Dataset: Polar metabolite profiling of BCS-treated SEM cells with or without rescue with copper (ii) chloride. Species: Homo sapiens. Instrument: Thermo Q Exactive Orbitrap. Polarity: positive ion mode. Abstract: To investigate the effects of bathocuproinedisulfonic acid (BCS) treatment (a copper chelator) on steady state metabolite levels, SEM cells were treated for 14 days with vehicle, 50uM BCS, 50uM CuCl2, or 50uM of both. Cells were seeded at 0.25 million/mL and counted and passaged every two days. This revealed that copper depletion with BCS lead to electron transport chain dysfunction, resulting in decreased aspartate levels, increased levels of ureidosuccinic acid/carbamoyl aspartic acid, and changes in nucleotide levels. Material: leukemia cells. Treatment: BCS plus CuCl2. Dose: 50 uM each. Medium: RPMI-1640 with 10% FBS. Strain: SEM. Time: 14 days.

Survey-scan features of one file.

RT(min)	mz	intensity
8.29	215.055	3.9e5
8.29	366.974	3.8e5
8.29	173.008	3.6e5
8.29	250.092	3.6e5
8.29	287.043	3.5e5
8.29	103.039	3.4e5
8.29	395.045	3.3e5
8.29	293.040	3.3e5
8.29	164.055	3.2e5
8.29	167.034	3.2e5
8.29	418.960	3.2e5
8.29	552.061	3.1e5
8.29	226.092	3.1e5
8.29	128.034	3.1e5
8.29	384.148	3.0e5
8.29	389.055	2.9e5
8.29	185.027	2.9e5
8.29	179.034	2.7e5
8.29	308.097	2.7e5
8.29	342.102	2.7e5
8.29	184.006	2.7e5
8.29	289.054	2.5e5
8.29	254.086	2.5e5
8.29	79.229	2.5e5
8.29	181.037	2.5e5
8.29	276.071	2.4e5
8.29	401.069	2.4e5
8.29	432.076	2.3e5
8.29	238.092	2.3e5
8.29	79.007	2.1e5
8.29	219.050	2.1e5
8.29	294.082	2.1e5
8.29	171.029	2.1e5
8.29	79.450	2.0e5
8.29	137.023	2.0e5
8.29	338.341	1.9e5
8.29	123.044	1.8e5
8.29	201.039	1.8e5
8.29	344.040	1.8e5
8.29	268.103	1.7e5
8.29	225.039	1.7e5
8.29	181.050	1.7e5
8.29	229.957	1.6e5
8.29	322.076	1.6e5
8.29	117.070	1.6e5
8.29	223.007	1.6e5
8.29	121.028	1.6e5
8.29	658.063	1.6e5
8.29	239.055	1.5e5
8.29	431.079	1.5e5
8.29	440.942	1.5e5
8.29	99.044	1.5e5
8.29	213.039	1.3e5
8.29	142.123	1.2e5
8.29	212.164	1.1e5
8.29	350.107	1.1e5
8.29	502.243	1.1e5
8.29	161.096	1.1e5
8.29	361.075	1.1e5
8.29	188.092	9.9e4
8.29	357.079	9.6e4
8.31	148.060	6.4e5
8.31	209.044	6.3e5
8.31	143.034	6.2e5
8.31	146.045	5.9e5
8.31	367.004	5.4e5
8.31	212.056	5.0e5
8.31	292.102	4.4e5
8.31	146.165	4.4e5
8.31	184.073	4.3e5
8.31	359.012	4.1e5
8.31	157.050	3.8e5
8.31	263.076	3.8e5
8.31	293.010	3.6e5
8.31	140.034	3.5e5
8.31	221.065	3.4e5
8.31	246.061	3.2e5
8.31	231.049	3.2e5
8.31	257.066	3.2e5
8.31	202.071	2.7e5
8.31	287.075	2.6e5
8.31	198.097	2.6e5
8.31	168.077	2.3e5
8.31	219.057	2.2e5
8.31	208.045	2.2e5
8.31	139.039	2.2e5
8.31	375.089	2.0e5
8.31	147.076	1.9e5
8.31	331.065	1.9e5
8.31	206.066	1.8e5
8.31	190.035	1.8e5
8.31	301.053	1.8e5
8.31	234.097	1.7e5
8.31	138.055	1.7e5
8.31	151.039	1.7e5
8.31	127.039	1.7e5
8.31	266.087	1.5e5
8.31	195.061	1.5e5
8.31	147.080	1.5e5
8.31	276.195	1.5e5
